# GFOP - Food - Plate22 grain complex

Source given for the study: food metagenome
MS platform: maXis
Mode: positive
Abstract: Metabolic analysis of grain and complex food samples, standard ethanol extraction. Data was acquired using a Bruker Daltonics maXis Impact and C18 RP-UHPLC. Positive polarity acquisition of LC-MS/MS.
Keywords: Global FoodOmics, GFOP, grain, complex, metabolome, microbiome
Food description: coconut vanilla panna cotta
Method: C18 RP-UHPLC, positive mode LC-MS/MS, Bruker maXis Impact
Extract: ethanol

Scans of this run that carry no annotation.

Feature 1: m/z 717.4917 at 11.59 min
283.267 <13>, 284.272 <3>, 589.429 <3>, 715.486 <2>, 717.492 <100>

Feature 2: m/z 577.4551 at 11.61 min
127.117 <5>, 155.146 <6>, 183.179 <4>, 355.293 <11>, 356.294 <4>, 377.273 <8>, 383.323 <15>, 384.328 <4>, 405.306 <8>, 406.304 <3>, 411.356 <18>, 412.359 <6>, 433.338 <8>, 577.456 <100>

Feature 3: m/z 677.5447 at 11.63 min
183.179 <4>, 237.147 <7>, 321.246 <12>, 355.296 <4>, 455.386 <4>, 461.372 <5>, 475.352 <13>, 477.366 <16>, 559.445 <8>, 561.446 <4>, 673.964 <4>, 674.469 <6>, 675.531 <100>, 677.546 <97>

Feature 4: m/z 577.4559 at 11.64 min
127.116 <8>, 155.147 <8>, 183.179 <7>, 355.292 <17>, 356.294 <4>, 377.273 <8>, 383.324 <18>, 384.327 <8>, 405.307 <8>, 411.356 <20>, 412.359 <6>, 433.340 <9>, 434.339 <4>, 577.456 <100>

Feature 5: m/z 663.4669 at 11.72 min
383.146 <9>, 439.213 <33>, 440.212 <9>, 495.276 <100>, 496.280 <33>, 497.281 <7>, 498.292 <2>, 551.339 <62>, 552.342 <28>, 553.344 <7>, 607.403 <43>, 608.408 <18>, 609.414 <3>, 663.466 <16>

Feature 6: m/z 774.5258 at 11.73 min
109.078 <2>, 111.095 <2>, 239.245 <1>, 283.270 <20>, 284.272 <3>, 385.282 <1>, 607.408 <1>, 608.406 <1>, 772.537 <1>, 774.525 <100>

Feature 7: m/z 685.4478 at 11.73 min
132.105 <1>, 383.323 <2>, 384.332 <1>, 553.343 <1>, 608.409 <1>, 609.411 <1>, 685.450 <100>

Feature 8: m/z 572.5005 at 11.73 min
95.088 <9>, 97.104 <4>, 99.083 <4>, 109.103 <8>, 127.117 <6>, 183.179 <19>, 355.291 <100>, 356.297 <17>, 377.272 <26>, 383.329 <11>, 411.358 <12>, 439.386 <49>, 440.389 <11>, 461.366 <8>

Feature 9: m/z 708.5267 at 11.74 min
439.212 <11>, 495.276 <68>, 496.279 <23>, 497.282 <4>, 551.340 <100>, 552.342 <39>, 553.343 <6>, 607.404 <95>, 608.407 <45>, 609.409 <10>, 663.466 <87>, 664.471 <45>, 665.472 <10>, 708.525 <4>

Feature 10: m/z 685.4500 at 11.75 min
685.450 <100>

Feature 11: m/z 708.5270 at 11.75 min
439.214 <13>, 440.217 <4>, 495.277 <74>, 496.281 <23>, 497.282 <4>, 551.341 <93>, 552.345 <36>, 553.347 <7>, 607.404 <100>, 608.407 <46>, 609.410 <8>, 663.468 <85>, 664.472 <46>, 665.476 <9>

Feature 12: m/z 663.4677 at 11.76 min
363.184 <2>, 383.147 <7>, 439.213 <30>, 440.214 <7>, 495.277 <100>, 496.281 <34>, 497.281 <6>, 551.340 <73>, 552.344 <26>, 553.347 <5>, 607.404 <42>, 608.408 <22>, 609.414 <4>, 663.468 <16>

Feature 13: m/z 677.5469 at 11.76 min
439.212 <9>, 449.330 <10>, 467.421 <6>, 477.366 <9>, 495.276 <42>, 496.279 <10>, 551.340 <46>, 552.344 <12>, 607.404 <47>, 608.405 <12>, 663.468 <34>, 664.475 <10>, 675.531 <13>, 677.547 <100>

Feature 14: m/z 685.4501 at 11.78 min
685.450 <100>

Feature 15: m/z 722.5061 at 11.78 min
439.214 <3>, 495.275 <17>, 496.280 <6>, 551.341 <21>, 552.344 <8>, 607.404 <22>, 608.407 <9>, 609.411 <2>, 663.468 <16>, 664.470 <9>, 685.450 <100>, 686.453 <30>

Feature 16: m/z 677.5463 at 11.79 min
439.212 <10>, 449.335 <10>, 467.420 <8>, 477.364 <10>, 495.276 <60>, 496.281 <12>, 551.338 <74>, 552.343 <18>, 607.404 <64>, 608.410 <17>, 663.468 <35>, 664.468 <12>, 675.532 <19>, 677.546 <100>

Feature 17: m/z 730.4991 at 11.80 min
283.269 <18>, 284.272 <4>, 685.451 <10>, 686.453 <82>, 687.456 <22>, 688.460 <4>, 730.498 <100>

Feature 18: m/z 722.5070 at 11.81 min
283.269 <6>, 439.213 <4>, 495.276 <20>, 496.278 <6>, 551.340 <21>, 552.344 <8>, 607.403 <23>, 608.408 <11>, 609.411 <3>, 663.466 <14>, 664.473 <7>, 685.450 <100>, 686.453 <30>, 718.992 <4>

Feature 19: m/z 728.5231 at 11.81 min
283.269 <11>, 284.272 <2>, 685.450 <100>, 686.453 <48>, 687.457 <11>

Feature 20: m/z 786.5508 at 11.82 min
122.098 <11>, 123.095 <24>, 124.090 <100>, 125.086 <21>, 128.110 <21>, 184.077 <94>, 495.280 <21>, 551.339 <22>, 552.345 <11>, 607.411 <18>, 663.466 <23>, 784.031 <23>, 784.539 <76>, 785.041 <65>

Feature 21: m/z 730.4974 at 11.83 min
95.088 <1>, 283.267 <19>, 284.270 <5>, 411.363 <2>, 563.479 <2>, 685.447 <6>, 686.451 <26>, 687.454 <10>, 688.458 <2>, 727.568 <1>, 727.986 <1>, 730.499 <100>

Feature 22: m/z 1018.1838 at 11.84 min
133.089 <2>, 283.266 <8>, 284.271 <2>, 311.300 <9>, 929.635 <2>, 930.125 <4>, 930.635 <5>, 931.127 <2>, 951.632 <1>, 952.137 <2>, 974.656 <1>, 1015.705 <2>, 1016.210 <2>, 1018.186 <100>

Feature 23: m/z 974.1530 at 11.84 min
133.090 <2>, 283.270 <8>, 284.273 <2>, 311.300 <11>, 312.304 <2>, 886.111 <3>, 886.597 <2>, 907.620 <1>, 908.123 <1>, 930.134 <1>, 971.178 <1>, 971.682 <2>, 972.134 <1>, 974.155 <100>

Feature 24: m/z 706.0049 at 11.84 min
283.269 <100>, 284.272 <27>, 439.212 <4>, 495.273 <20>, 551.339 <24>, 552.344 <11>, 607.404 <22>, 608.400 <7>, 663.466 <26>, 664.473 <9>, 702.548 <14>, 703.493 <5>, 703.562 <34>, 704.496 <4>

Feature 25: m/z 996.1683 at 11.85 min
283.270 <8>, 284.266 <2>, 311.302 <10>, 312.303 <2>, 525.296 <1>, 908.116 <3>, 908.616 <2>, 909.122 <2>, 929.631 <2>, 930.122 <2>, 993.190 <1>, 993.700 <2>, 994.182 <1>, 996.170 <100>

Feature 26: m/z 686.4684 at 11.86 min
283.269 <15>, 284.272 <4>, 686.470 <100>

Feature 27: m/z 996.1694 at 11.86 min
133.088 <1>, 283.270 <9>, 284.269 <2>, 311.300 <9>, 312.303 <2>, 481.270 <1>, 908.124 <2>, 908.616 <1>, 929.628 <2>, 930.125 <2>, 930.631 <1>, 952.142 <1>, 993.659 <1>, 996.171 <100>

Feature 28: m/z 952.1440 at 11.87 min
89.062 <1>, 283.268 <8>, 284.275 <1>, 311.301 <8>, 312.301 <1>, 481.271 <1>, 569.323 <1>, 864.095 <1>, 864.590 <1>, 886.092 <1>, 949.165 <1>, 949.660 <1>, 950.171 <1>, 952.142 <100>

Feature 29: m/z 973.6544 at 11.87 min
283.268 <9>, 284.272 <1>, 311.300 <8>, 312.303 <2>, 885.604 <1>, 886.110 <1>, 886.609 <1>, 929.624 <1>, 930.126 <1>, 930.633 <1>, 971.180 <1>, 971.643 <1>, 971.691 <2>, 973.656 <100>

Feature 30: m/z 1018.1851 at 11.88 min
133.087 <1>, 283.269 <8>, 284.272 <2>, 311.300 <8>, 312.307 <2>, 930.131 <2>, 930.626 <2>, 951.642 <3>, 952.137 <1>, 973.654 <1>, 974.152 <2>, 1015.701 <1>, 1016.215 <1>, 1018.184 <100>

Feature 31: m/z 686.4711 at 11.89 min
239.241 <1>, 283.269 <18>, 284.273 <4>, 285.277 <1>, 686.471 <100>

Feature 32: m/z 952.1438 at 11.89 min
89.062 <1>, 133.090 <1>, 283.269 <8>, 284.272 <2>, 311.301 <9>, 312.304 <2>, 481.270 <1>, 525.296 <1>, 907.606 <1>, 949.665 <1>, 950.122 <1>, 950.625 <1>, 952.143 <100>

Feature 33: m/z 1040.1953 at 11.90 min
283.269 <11>, 284.273 <2>, 311.303 <8>, 312.303 <3>, 952.144 <2>, 952.648 <4>, 973.655 <3>, 974.157 <3>, 974.656 <3>, 995.666 <2>, 996.159 <1>, 996.671 <1>, 1037.702 <2>, 1040.197 <100>

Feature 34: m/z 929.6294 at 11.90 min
133.091 <1>, 283.268 <10>, 284.271 <2>, 311.302 <8>, 312.303 <2>, 393.215 <1>, 437.245 <1>, 481.275 <1>, 569.328 <1>, 863.588 <1>, 927.164 <1>, 927.626 <1>, 927.691 <2>, 929.627 <100>

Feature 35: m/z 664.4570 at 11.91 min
283.268 <14>, 284.274 <3>, 495.277 <2>, 551.338 <1>, 607.400 <1>, 661.549 <2>, 662.558 <1>, 664.457 <100>

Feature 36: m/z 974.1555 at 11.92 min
133.089 <1>, 177.115 <1>, 283.269 <10>, 284.273 <3>, 311.301 <10>, 312.305 <2>, 481.270 <1>, 525.300 <1>, 907.617 <1>, 908.620 <1>, 930.136 <1>, 971.175 <1>, 971.684 <1>, 974.156 <100>

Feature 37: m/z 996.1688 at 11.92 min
133.089 <1>, 283.269 <10>, 284.271 <2>, 311.301 <10>, 312.306 <2>, 525.291 <1>, 908.115 <1>, 929.626 <1>, 930.129 <2>, 952.146 <1>, 993.186 <1>, 993.695 <1>, 994.192 <1>, 996.169 <100>

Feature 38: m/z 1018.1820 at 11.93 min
283.270 <10>, 284.273 <1>, 311.301 <9>, 312.302 <2>, 930.127 <2>, 930.628 <2>, 951.640 <2>, 952.147 <3>, 952.645 <2>, 973.644 <1>, 974.158 <1>, 974.658 <1>, 1015.711 <2>, 1018.184 <100>

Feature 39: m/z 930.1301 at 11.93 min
133.089 <1>, 283.269 <9>, 284.272 <2>, 311.301 <8>, 312.305 <2>, 481.270 <1>, 927.144 <1>, 927.652 <1>, 928.139 <1>, 930.129 <100>

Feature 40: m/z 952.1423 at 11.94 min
133.089 <1>, 283.269 <10>, 284.272 <2>, 311.300 <9>, 312.305 <2>, 886.103 <1>, 949.162 <1>, 949.656 <1>, 950.153 <1>, 952.142 <100>

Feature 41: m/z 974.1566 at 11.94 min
133.089 <1>, 177.116 <1>, 283.268 <9>, 284.270 <1>, 311.300 <9>, 312.304 <2>, 481.274 <1>, 907.613 <1>, 908.108 <1>, 930.130 <1>, 971.172 <1>, 971.671 <1>, 972.164 <1>, 974.155 <100>

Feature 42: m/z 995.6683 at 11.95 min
133.087 <2>, 283.268 <9>, 284.271 <2>, 311.300 <12>, 312.304 <2>, 525.298 <1>, 908.117 <2>, 908.611 <1>, 929.627 <1>, 930.126 <1>, 952.138 <1>, 993.198 <2>, 993.683 <2>, 995.667 <100>

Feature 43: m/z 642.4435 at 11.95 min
283.268 <11>, 284.274 <3>, 642.443 <100>

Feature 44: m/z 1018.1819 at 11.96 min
283.268 <8>, 284.271 <2>, 311.300 <7>, 312.305 <2>, 930.132 <1>, 930.625 <2>, 931.134 <1>, 951.639 <2>, 952.145 <2>, 973.652 <1>, 974.155 <1>, 1015.211 <1>, 1016.207 <1>, 1018.182 <100>

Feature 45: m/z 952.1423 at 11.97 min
133.089 <1>, 283.269 <8>, 284.272 <2>, 311.300 <9>, 312.301 <2>, 481.272 <1>, 525.289 <1>, 569.325 <1>, 949.154 <1>, 949.663 <1>, 952.142 <100>

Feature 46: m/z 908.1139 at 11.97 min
283.268 <9>, 284.272 <2>, 311.300 <8>, 312.303 <2>, 481.271 <1>, 905.643 <1>, 908.115 <100>

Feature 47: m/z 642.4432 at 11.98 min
283.268 <10>, 284.270 <2>, 639.410 <2>, 642.444 <100>

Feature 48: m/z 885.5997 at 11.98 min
133.088 <1>, 283.268 <9>, 284.273 <2>, 311.301 <10>, 312.304 <2>, 349.191 <1>, 393.223 <1>, 883.121 <1>, 883.674 <1>, 885.600 <100>

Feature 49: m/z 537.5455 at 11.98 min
281.301 <14>, 282.284 <100>, 283.286 <15>, 299.311 <17>, 300.315 <6>

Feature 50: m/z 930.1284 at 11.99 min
133.089 <1>, 283.269 <9>, 284.273 <2>, 311.300 <9>, 312.302 <2>, 481.268 <1>, 927.152 <1>, 927.661 <1>, 930.128 <100>

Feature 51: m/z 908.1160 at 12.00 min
133.088 <1>, 283.268 <8>, 284.273 <2>, 311.301 <9>, 312.305 <2>, 908.116 <100>

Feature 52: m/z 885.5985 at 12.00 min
283.269 <10>, 284.273 <2>, 311.301 <9>, 312.305 <2>, 481.267 <1>, 883.622 <1>, 885.600 <100>

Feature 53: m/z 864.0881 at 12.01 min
133.088 <1>, 283.269 <9>, 284.273 <2>, 311.300 <9>, 312.305 <2>, 864.088 <100>

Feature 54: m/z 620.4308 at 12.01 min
283.268 <8>, 393.976 <3>, 475.998 <2>, 477.996 <10>, 540.015 <12>, 558.028 <7>, 620.431 <100>

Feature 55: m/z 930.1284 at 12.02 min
133.089 <1>, 283.268 <8>, 284.274 <1>, 311.300 <8>, 312.302 <2>, 481.268 <1>, 525.294 <1>, 863.586 <1>, 927.655 <1>, 930.128 <100>

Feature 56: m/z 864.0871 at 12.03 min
283.268 <9>, 284.274 <2>, 311.301 <9>, 312.306 <2>, 861.597 <1>, 864.088 <100>

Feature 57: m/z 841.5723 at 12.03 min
133.089 <1>, 239.238 <1>, 283.268 <9>, 284.275 <2>, 311.300 <10>, 312.302 <2>, 664.637 <1>, 839.611 <1>, 839.649 <1>, 841.572 <100>

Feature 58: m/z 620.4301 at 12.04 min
283.272 <5>, 331.959 <4>, 393.982 <4>, 413.991 <3>, 415.971 <5>, 457.989 <3>, 477.998 <10>, 540.018 <22>, 541.034 <4>, 558.021 <11>, 620.429 <100>

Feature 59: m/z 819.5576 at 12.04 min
89.063 <1>, 133.088 <1>, 184.075 <2>, 267.281 <1>, 283.269 <9>, 284.269 <1>, 311.301 <11>, 312.303 <2>, 349.191 <1>, 437.239 <1>, 481.276 <1>, 817.630 <1>, 819.558 <100>

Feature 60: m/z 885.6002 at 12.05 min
133.089 <1>, 283.268 <9>, 284.271 <2>, 311.300 <9>, 312.304 <2>, 437.246 <1>, 883.628 <1>, 885.599 <100>

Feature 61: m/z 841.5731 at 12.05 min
283.268 <8>, 284.272 <3>, 311.301 <9>, 312.304 <2>, 664.638 <1>, 839.602 <1>, 841.573 <100>

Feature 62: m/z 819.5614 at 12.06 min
283.269 <8>, 284.273 <3>, 311.301 <8>, 312.300 <2>, 819.559 <100>

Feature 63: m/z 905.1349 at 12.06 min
89.061 <4>, 133.089 <12>, 177.116 <5>, 261.135 <4>, 283.269 <99>, 284.273 <21>, 311.300 <100>, 312.304 <23>, 437.246 <7>, 481.272 <7>, 525.294 <6>, 569.328 <5>, 863.590 <4>, 905.138 <6>

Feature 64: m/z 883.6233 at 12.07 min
89.062 <5>, 133.089 <7>, 283.268 <90>, 284.270 <18>, 305.160 <4>, 311.301 <100>, 312.303 <21>, 349.191 <5>, 393.219 <5>, 437.242 <5>, 481.268 <4>, 525.296 <4>, 571.429 <3>, 883.631 <5>

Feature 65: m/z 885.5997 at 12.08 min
133.088 <1>, 177.117 <1>, 283.268 <9>, 284.272 <2>, 311.300 <9>, 312.304 <2>, 481.271 <1>, 885.600 <100>

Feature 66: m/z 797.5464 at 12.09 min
95.087 <1>, 239.241 <1>, 283.269 <7>, 284.270 <2>, 287.156 <1>, 311.301 <7>, 312.307 <2>, 393.218 <1>, 795.093 <1>, 795.526 <1>, 795.599 <1>, 797.545 <100>

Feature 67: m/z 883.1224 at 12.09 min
89.062 <4>, 133.086 <5>, 177.115 <5>, 283.268 <98>, 284.272 <21>, 311.300 <100>, 312.303 <22>, 437.244 <5>, 481.272 <8>, 525.301 <6>, 527.402 <4>, 615.452 <4>, 841.572 <6>, 883.123 <6>

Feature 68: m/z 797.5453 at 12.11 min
283.268 <7>, 284.271 <3>, 311.301 <7>, 312.303 <2>, 795.596 <1>, 797.545 <100>

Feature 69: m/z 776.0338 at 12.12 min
283.269 <9>, 284.266 <2>, 311.300 <10>, 312.304 <2>, 313.302 <1>, 337.242 <1>, 385.287 <1>, 774.520 <1>, 776.034 <100>

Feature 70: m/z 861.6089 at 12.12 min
133.089 <9>, 283.269 <92>, 284.272 <21>, 305.166 <5>, 311.300 <100>, 312.304 <23>, 349.187 <4>, 393.220 <5>, 437.244 <6>, 481.269 <6>, 543.395 <4>, 571.431 <4>, 797.535 <4>, 819.555 <4>

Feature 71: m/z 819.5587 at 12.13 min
133.089 <1>, 283.268 <7>, 284.271 <1>, 311.300 <9>, 312.301 <2>, 349.188 <1>, 819.559 <100>

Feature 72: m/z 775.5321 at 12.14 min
239.241 <1>, 283.268 <7>, 284.276 <1>, 311.300 <6>, 312.309 <2>, 385.285 <1>, 775.533 <100>

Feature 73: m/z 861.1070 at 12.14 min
109.103 <4>, 133.088 <8>, 239.243 <4>, 261.139 <5>, 283.268 <89>, 284.271 <22>, 311.299 <100>, 312.302 <24>, 393.222 <4>, 437.245 <8>, 481.271 <13>, 525.298 <4>, 820.057 <5>, 861.108 <5>

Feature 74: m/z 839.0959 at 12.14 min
133.090 <8>, 177.116 <5>, 239.240 <3>, 283.268 <99>, 284.271 <18>, 311.300 <100>, 312.304 <26>, 349.190 <4>, 393.216 <5>, 437.244 <6>, 481.273 <4>, 719.503 <3>, 797.540 <4>, 798.045 <3>

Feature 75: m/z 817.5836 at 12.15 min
133.088 <8>, 184.079 <4>, 239.241 <4>, 283.268 <100>, 284.273 <17>, 311.300 <96>, 312.305 <15>, 313.305 <3>, 349.188 <3>, 393.222 <4>, 437.240 <6>, 481.271 <3>, 659.478 <3>, 814.550 <4>

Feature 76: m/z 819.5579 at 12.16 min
283.268 <8>, 284.272 <1>, 311.300 <8>, 312.303 <2>, 819.558 <100>

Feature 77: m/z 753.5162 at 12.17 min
283.267 <5>, 311.300 <7>, 312.302 <2>, 611.552 <1>, 753.517 <100>

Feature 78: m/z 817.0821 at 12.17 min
283.269 <93>, 284.273 <26>, 287.153 <4>, 311.300 <100>, 312.304 <20>, 313.308 <6>, 349.190 <5>, 437.239 <6>, 455.345 <5>, 481.271 <5>, 525.295 <4>, 543.397 <6>, 809.067 <4>, 813.559 <5>

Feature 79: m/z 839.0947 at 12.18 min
133.087 <6>, 239.240 <6>, 283.268 <100>, 284.272 <23>, 311.300 <91>, 312.304 <23>, 393.217 <8>, 481.273 <10>, 483.369 <4>, 499.370 <6>, 525.296 <7>, 775.529 <5>, 835.585 <6>, 839.101 <5>

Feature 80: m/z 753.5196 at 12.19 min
184.077 <1>, 283.268 <7>, 284.273 <1>, 311.298 <8>, 312.300 <2>, 753.516 <100>

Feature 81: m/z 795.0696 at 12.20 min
109.104 <5>, 133.089 <7>, 239.240 <5>, 267.268 <6>, 283.268 <82>, 284.270 <21>, 311.300 <100>, 312.305 <19>, 393.210 <7>, 437.247 <7>, 439.347 <5>, 481.270 <7>, 792.568 <6>, 793.511 <13>

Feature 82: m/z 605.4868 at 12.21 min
127.115 <3>, 183.179 <5>, 383.323 <19>, 384.326 <8>, 385.327 <2>, 405.306 <11>, 406.309 <3>, 411.353 <5>, 433.338 <3>, 439.386 <12>, 440.391 <3>, 461.367 <5>, 462.369 <2>, 605.486 <100>

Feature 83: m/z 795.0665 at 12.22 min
133.087 <10>, 184.083 <9>, 283.266 <100>, 284.270 <21>, 311.299 <92>, 312.304 <38>, 793.508 <19>

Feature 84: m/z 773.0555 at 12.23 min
283.269 <56>, 284.274 <20>, 311.298 <100>

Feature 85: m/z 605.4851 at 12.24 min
127.111 <4>, 155.147 <2>, 183.178 <7>, 383.324 <24>, 384.323 <4>, 385.325 <2>, 405.304 <13>, 406.308 <4>, 411.353 <4>, 439.384 <9>, 440.386 <4>, 441.394 <3>, 461.366 <7>, 605.486 <100>

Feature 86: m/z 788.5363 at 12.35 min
184.074 <6>, 283.265 <16>, 284.267 <2>, 311.299 <9>, 312.304 <2>, 785.513 <2>, 786.043 <2>, 787.034 <2>, 788.536 <100>

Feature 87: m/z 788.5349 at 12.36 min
184.074 <4>, 283.265 <12>, 284.271 <2>, 311.299 <7>, 312.303 <1>, 753.526 <1>, 754.009 <2>, 754.531 <1>, 785.521 <3>, 786.034 <2>, 786.536 <1>, 788.535 <100>

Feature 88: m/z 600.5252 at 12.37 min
127.113 <22>, 183.174 <19>, 211.211 <14>, 355.287 <66>, 377.269 <22>, 383.318 <100>, 384.320 <19>, 405.303 <14>, 439.384 <43>, 467.415 <60>, 468.418 <19>

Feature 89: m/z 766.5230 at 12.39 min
184.077 <2>, 283.266 <8>, 284.268 <2>, 311.299 <9>, 312.300 <2>, 731.999 <1>, 763.533 <1>, 764.047 <1>, 764.531 <1>, 766.521 <100>

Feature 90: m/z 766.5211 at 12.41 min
184.075 <1>, 283.267 <7>, 284.272 <3>, 311.300 <7>, 312.304 <1>, 628.549 <1>, 723.382 <1>, 763.529 <1>, 764.062 <1>, 764.546 <1>, 766.520 <100>

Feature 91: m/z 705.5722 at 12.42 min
211.132 <4>, 239.164 <4>, 427.344 <2>, 449.328 <7>, 450.333 <2>, 467.416 <3>, 477.360 <5>, 478.364 <2>, 489.392 <2>, 495.448 <3>, 505.390 <5>, 517.428 <3>, 703.553 <18>, 705.571 <100>
